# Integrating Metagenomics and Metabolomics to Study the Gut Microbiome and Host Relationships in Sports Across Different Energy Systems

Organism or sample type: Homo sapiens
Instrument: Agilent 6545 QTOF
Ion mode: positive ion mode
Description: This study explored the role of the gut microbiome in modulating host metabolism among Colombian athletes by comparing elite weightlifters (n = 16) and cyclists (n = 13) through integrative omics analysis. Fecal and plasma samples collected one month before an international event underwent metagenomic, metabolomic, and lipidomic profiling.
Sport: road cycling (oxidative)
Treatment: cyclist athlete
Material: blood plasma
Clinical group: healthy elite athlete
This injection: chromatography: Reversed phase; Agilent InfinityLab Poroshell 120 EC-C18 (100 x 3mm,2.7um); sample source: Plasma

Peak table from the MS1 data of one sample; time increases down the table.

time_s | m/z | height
1074 | 370.356 | 3.1e3
1074 | 889.526 | 3.0e3
1074 | 720.592 | 2.6e3
1074 | 801.678 | 2.3e3
1074 | 796.717 | 2.2e3
1074 | 984.423 | 2.1e3
1074 | 801.620 | 2.0e3
1075 | 707.542 | 3.0e3
1075 | 653.427 | 2.6e3
1075 | 752.593 | 2.6e3
1075 | 952.483 | 2.4e3
1075 | 814.046 | 2.1e3
1075 | 891.524 | 2.0e3
1075 | 844.511 | 2.0e3
1076 | 98.971 | 5.0e3
1076 | 923.495 | 3.5e3
1076 | 873.498 | 2.8e3
1076 | 117.091 | 2.5e3
1076 | 1010.429 | 2.5e3
1076 | 928.483 | 2.4e3
1076 | 762.713 | 1.9e3
1076 | 1036.430 | 1.9e3
1077 | 615.456 | 6.6e3
1077 | 800.031 | 3.4e3
1077 | 504.345 | 2.4e3
1077 | 100.968 | 2.4e3
1077 | 742.696 | 1.8e3
1078 | 888.516 | 5.4e3
1078 | 799.031 | 4.2e3
1078 | 800.038 | 4.0e3
1078 | 599.505 | 2.8e3
1078 | 813.042 | 2.7e3
1078 | 73.930 | 1.5e3
1079 | 1032.427 | 2.9e3
1079 | 148.868 | 2.5e3
1079 | 890.519 | 2.4e3
1079 | 149.876 | 2.2e3
1079 | 494.712 | 2.1e3
1079 | 91.940 | 2.0e3
1079 | 90.933 | 2.0e3
1079 | 901.504 | 1.9e3
1080 | 252.858 | 5.2e3
1080 | 87.936 | 4.9e3
1080 | 773.624 | 4.7e3
1080 | 502.330 | 2.9e3
1080 | 801.547 | 2.9e3
1080 | 361.167 | 2.8e3
1080 | 526.330 | 2.5e3
1080 | 792.643 | 2.4e3
1080 | 922.462 | 2.2e3
1080 | 575.504 | 2.1e3
1080 | 192.858 | 2.0e3
1080 | 502.374 | 1.9e3
1080 | 800.620 | 1.7e3
1080 | 103.955 | 1.7e3
1080 | 542.427 | 1.7e3
1081 | 84.946 | 6.1e3
1081 | 250.862 | 5.7e3
1081 | 813.547 | 3.6e3
1081 | 86.941 | 2.6e3
1081 | 1008.427 | 2.5e3
1081 | 585.374 | 2.2e3
1081 | 79.938 | 1.9e3
1081 | 324.791 | 1.7e3
1081 | 673.530 | 1.7e3
1082 | 59.931 | 4.6e3
1082 | 812.034 | 3.3e3
1082 | 789.674 | 2.2e3
1082 | 799.572 | 2.1e3
1082 | 485.358 | 1.9e3
1083 | 115.964 | 3.7e3
1083 | 479.334 | 3.3e3
1083 | 718.577 | 2.4e3
1083 | 629.380 | 1.7e3
1083 | 841.491 | 1.6e3
1084 | 593.443 | 7.1e3
1084 | 118.967 | 4.5e3
1084 | 731.543 | 2.1e3
1085 | 102.955 | 4.3e3
1085 | 337.168 | 3.1e3
1085 | 114.956 | 2.7e3
1085 | 76.933 | 2.0e3
1085 | 121.028 | 1.9e3
1085 | 778.579 | 1.3e3
1086 | 864.493 | 4.2e3
1086 | 107.049 | 3.1e3
1086 | 899.498 | 2.4e3
1086 | 627.536 | 2.1e3
1086 | 851.547 | 1.8e3
1086 | 896.455 | 2.3e3
1086 | 793.557 | 2.0e3
1086 | 406.330 | 1.6e3
1087 | 74.938 | 3.1e3
1087 | 137.964 | 1.9e3
1087 | 850.547 | 1.9e3
1087 | 215.889 | 1.7e3
1087 | 827.550 | 1.7e3
1087 | 869.529 | 1.6e3
1087 | 748.604 | 1.6e3
1087 | 107.086 | 1.4e3
1087 | 303.217 | 1.4e3
1087 | 327.214 | 1.3e3
1087 | 85.955 | 1.2e3
1088 | 866.503 | 2.6e3
1088 | 506.361 | 2.4e3
1088 | 228.270 | 1.9e3
1088 | 117.091 | 1.6e3
1088 | 930.492 | 1.6e3
1088 | 767.631 | 1.5e3
1088 | 877.489 | 1.4e3
1089 | 121.065 | 2.5e3
1089 | 101.948 | 2.4e3
1089 | 859.502 | 2.1e3
1089 | 102.091 | 1.9e3
1089 | 661.530 | 1.7e3
1089 | 76.943 | 1.7e3
1089 | 874.463 | 1.6e3
1089 | 119.088 | 1.6e3
1089 | 114.092 | 1.5e3
1089 | 879.497 | 1.3e3
1090 | 68.982 | 2.1e3
1090 | 321.315 | 1.9e3
1090 | 798.609 | 1.9e3
1090 | 67.998 | 1.7e3
1090 | 799.672 | 1.7e3
1090 | 877.472 | 1.3e3
1090 | 874.476 | 1.3e3
1091 | 571.429 | 4.0e3
1091 | 879.478 | 1.8e3
1091 | 149.059 | 1.7e3
1091 | 135.117 | 1.7e3
1091 | 317.270 | 1.3e3
1091 | 132.102 | 1.3e3
1091 | 117.958 | 1.2e3
1092 | 96.938 | 3.7e3
1092 | 263.237 | 2.1e3
1092 | 840.487 | 2.0e3
1092 | 595.495 | 1.6e3
1092 | 95.951 | 1.6e3
1092 | 842.523 | 1.4e3
1092 | 95.086 | 1.3e3
1093 | 619.492 | 6.4e3
1093 | 575.468 | 4.4e3
1093 | 224.128 | 4.3e3
1093 | 84.937 | 3.0e3
1093 | 617.475 | 1.2e3
1093 | 77.039 | 1.2e3
1094 | 93.956 | 2.9e3
1094 | 746.573 | 1.8e3
1094 | 75.936 | 1.7e3
1094 | 114.948 | 1.4e3
1094 | 253.253 | 1.3e3
1094 | 110.914 | 1.2e3
1095 | 101.940 | 2.3e3
1095 | 99.935 | 2.1e3
1095 | 184.885 | 1.6e3
1095 | 410.762 | 1.6e3
1095 | 549.417 | 1.5e3
1095 | 343.195 | 1.3e3
1095 | 91.930 | 1.2e3
1096 | 71.940 | 8.6e3
1096 | 80.940 | 3.3e3
1096 | 123.117 | 1.5e3
1096 | 820.619 | 1.5e3
1096 | 797.627 | 1.3e3
1096 | 568.429 | 1.2e3
1097 | 102.947 | 2.8e3
1097 | 156.889 | 2.0e3
1098 | 83.930 | 2.4e3
1098 | 398.762 | 1.5e3
1098 | 89.951 | 1.2e3
1099 | 86.945 | 1.3e3
1100 | 67.935 | 2.7e3
1100 | 907.435 | 1.7e3
1101 | 99.925 | 3.0e3
1101 | 883.438 | 1.6e3
1102 | 121.072 | 1.5e3
1102 | 84.960 | 1.4e3
1103 | 140.951 | 2.5e3
1103 | 866.497 | 1.9e3
1103 | 338.364 | 1.5e3
1103 | 899.499 | 1.2e3
1104 | 346.009 | 2.5e3
1104 | 82.945 | 1.4e3
1105 | 112.099 | 2.4e3
1106 | 243.006 | 2.3e3
1107 | 302.020 | 6.4e3
1107 | 117.945 | 1.4e3
1108 | 124.956 | 1.3e3
1108 | 400.937 | 1.2e3
1109 | 440.955 | 1.2e3
1110 | 80.993 | 1.9e3
1111 | 77.039 | 1.4e3
1112 | 72.961 | 2.3e3
1112 | 85.955 | 1.2e3
1113 | 99.960 | 2.3e3
1115 | 230.889 | 1.5e3
1116 | 72.954 | 5.3e3
1117 | 105.069 | 1.4e3
1118 | 117.935 | 5.7e3
1120 | 365.791 | 1.3e3
1120 | 105.945 | 1.2e3
1121 | 214.913 | 1.2e3
1122 | 90.903 | 1.6e3
1125 | 81.946 | 1.6e3
1125 | 410.788 | 1.3e3
1131 | 100.945 | 2.2e3
1132 | 74.953 | 2.8e3
1132 | 96.961 | 2.3e3
1132 | 262.857 | 1.6e3
1132 | 319.792 | 1.6e3
1132 | 236.876 | 1.3e3
1132 | 79.006 | 1.2e3
1133 | 451.789 | 3.1e3
1133 | 525.714 | 1.6e3
1133 | 442.841 | 1.5e3
1133 | 409.789 | 1.3e3
1133 | 88.982 | 1.2e3
1134 | 105.944 | 2.3e3
1134 | 379.784 | 1.8e3
1135 | 406.791 | 1.7e3
1135 | 451.715 | 1.3e3
1135 | 307.799 | 1.2e3
1137 | 471.794 | 1.3e3
1138 | 90.957 | 4.4e3
1138 | 100.932 | 3.1e3
1138 | 98.951 | 2.2e3
1138 | 316.796 | 2.0e3
1138 | 361.794 | 1.8e3
1138 | 201.866 | 1.2e3
1138 | 89.965 | 1.2e3
1139 | 178.922 | 1.8e3
1139 | 189.865 | 1.3e3
1140 | 408.787 | 8.0e3
1140 | 424.831 | 2.4e3
1140 | 99.935 | 1.5e3
1141 | 217.860 | 1.8e3
1141 | 98.983 | 1.2e3
1142 | 318.792 | 8.0e3
1143 | 363.789 | 8.3e3
1143 | 118.943 | 4.3e3
1143 | 69.934 | 2.6e3
1143 | 55.943 | 1.5e3
1144 | 480.716 | 2.1e3
1145 | 141.958 | 2.0e3
1145 | 89.950 | 1.9e3
1145 | 177.884 | 1.4e3
1145 | 70.951 | 1.4e3
1146 | 454.786 | 2.4e3
1146 | 379.834 | 1.6e3
1148 | 102.955 | 1.2e3
1149 | 107.950 | 2.1e3
1149 | 167.918 | 1.6e3
1150 | 87.944 | 2.1e3
1152 | 128.951 | 7.7e3
1153 | 296.808 | 1.5e3
1155 | 99.967 | 5.9e3
1158 | 235.870 | 4.0e3
1161 | 206.917 | 3.7e3
1162 | 87.924 | 6.9e3
1162 | 87.935 | 1.3e3
1162 | 190.885 | 1.3e3
1163 | 179.880 | 7.1e3
1163 | 130.966 | 3.9e3
1163 | 91.948 | 2.2e3
1163 | 83.940 | 1.2e3
1164 | 100.948 | 4.3e3
1164 | 90.974 | 2.9e3
1164 | 105.954 | 2.4e3
1164 | 105.963 | 1.3e3
1165 | 90.957 | 5.7e3
1165 | 312.802 | 1.7e3
1165 | 53.939 | 1.7e3
1165 | 111.968 | 1.6e3
1165 | 294.791 | 1.4e3
1165 | 207.875 | 1.4e3
1165 | 104.947 | 1.3e3
1166 | 172.862 | 7.5e3
1166 | 161.870 | 6.0e3
1166 | 90.966 | 5.3e3
1166 | 177.864 | 4.2e3
1166 | 178.872 | 3.8e3
1166 | 160.862 | 1.7e3
1167 | 88.952 | 7.7e3
1167 | 81.955 | 3.0e3
1167 | 144.867 | 2.5e3
1167 | 143.859 | 2.2e3
1167 | 109.943 | 1.9e3
1167 | 230.890 | 1.5e3
1167 | 435.718 | 1.3e3
1167 | 170.867 | 1.2e3
1168 | 218.867 | 7.3e3
1168 | 162.877 | 4.1e3
1168 | 202.872 | 1.8e3
1168 | 101.949 | 1.6e3
1168 | 507.723 | 1.6e3
1169 | 73.962 | 2.9e3
1169 | 97.932 | 2.5e3
1169 | 480.766 | 2.1e3
1169 | 73.969 | 1.6e3
1169 | 247.863 | 1.5e3
1169 | 236.877 | 1.4e3
1169 | 324.803 | 1.2e3
1170 | 97.953 | 7.7e3
1170 | 56.942 | 5.0e3
1170 | 115.943 | 3.4e3
1170 | 188.877 | 2.0e3
1170 | 216.872 | 1.4e3
1170 | 284.807 | 1.4e3
1170 | 496.710 | 1.2e3
1171 | 509.719 | 3.9e3
1171 | 79.942 | 3.7e3
1171 | 73.954 | 3.6e3
1171 | 122.964 | 2.4e3
1171 | 82.939 | 1.7e3
1171 | 81.963 | 1.6e3
1171 | 118.967 | 1.5e3
1172 | 334.836 | 2.4e3
1172 | 251.810 | 2.0e3
1172 | 103.940 | 2.0e3
1172 | 201.865 | 1.7e3
1172 | 55.949 | 1.6e3
1172 | 396.965 | 1.3e3
1172 | 92.952 | 1.2e3
1173 | 100.956 | 3.7e3
1173 | 88.942 | 3.4e3
1173 | 112.956 | 2.8e3
1173 | 196.883 | 2.6e3
1173 | 197.890 | 2.4e3
1173 | 93.956 | 1.9e3
1173 | 113.984 | 1.5e3
1173 | 175.869 | 1.3e3
1174 | 91.955 | 3.6e3
1174 | 97.970 | 1.4e3
1174 | 131.974 | 1.3e3
1175 | 208.883 | 4.7e3
1175 | 86.937 | 3.8e3
1175 | 74.936 | 1.9e3
1175 | 86.945 | 1.7e3
1175 | 190.887 | 1.6e3
1175 | 74.945 | 1.4e3
1175 | 159.854 | 1.2e3
1176 | 81.946 | 3.4e3
1176 | 244.867 | 1.9e3
1176 | 102.013 | 1.5e3
1178 | 101.951 | 1.4e3
1178 | 195.875 | 1.4e3
1179 | 92.946 | 1.4e3
1180 | 90.974 | 2.3e3
1180 | 70.951 | 1.5e3
1182 | 55.942 | 1.6e3
1186 | 113.975 | 1.3e3
1187 | 105.944 | 2.2e3
1187 | 170.914 | 1.6e3
1187 | 108.914 | 1.3e3
1190 | 91.948 | 1.5e3
1199 | 99.958 | 4.1e3
1200 | 87.946 | 1.3e3
1201 | 87.944 | 1.3e3
1206 | 72.954 | 7.7e3
1206 | 121.062 | 1.4e3
1207 | 104.948 | 1.2e3
1208 | 77.039 | 1.4e3
1209 | 168.925 | 1.4e3
1211 | 105.944 | 1.3e3
1212 | 112.100 | 1.4e3
1212 | 91.948 | 1.3e3
1220 | 105.946 | 1.3e3
1228 | 154.919 | 1.3e3
1231 | 90.958 | 2.3e3
1231 | 118.098 | 1.2e3
1232 | 136.908 | 1.3e3
1232 | 137.964 | 1.2e3
1240 | 112.099 | 1.4e3
1243 | 93.984 | 2.6e3
1245 | 69.934 | 1.4e3
1247 | 353.267 | 1.2e3
1250 | 98.984 | 1.3e3
1254 | 96.938 | 1.3e3
1254 | 122.054 | 1.3e3
1257 | 56.942 | 1.6e3
1257 | 105.946 | 1.2e3
1258 | 222.112 | 1.5e3
1259 | 75.974 | 1.5e3
1260 | 107.950 | 1.3e3
1264 | 170.914 | 1.2e3
1265 | 136.908 | 1.3e3
1268 | 100.949 | 2.2e3
1271 | 102.014 | 1.7e3
1277 | 114.948 | 1.2e3
1279 | 119.089 | 1.7e3
1293 | 90.957 | 1.2e3
1293 | 79.007 | 1.2e3
1297 | 116.973 | 1.4e3
1306 | 67.998 | 1.2e3
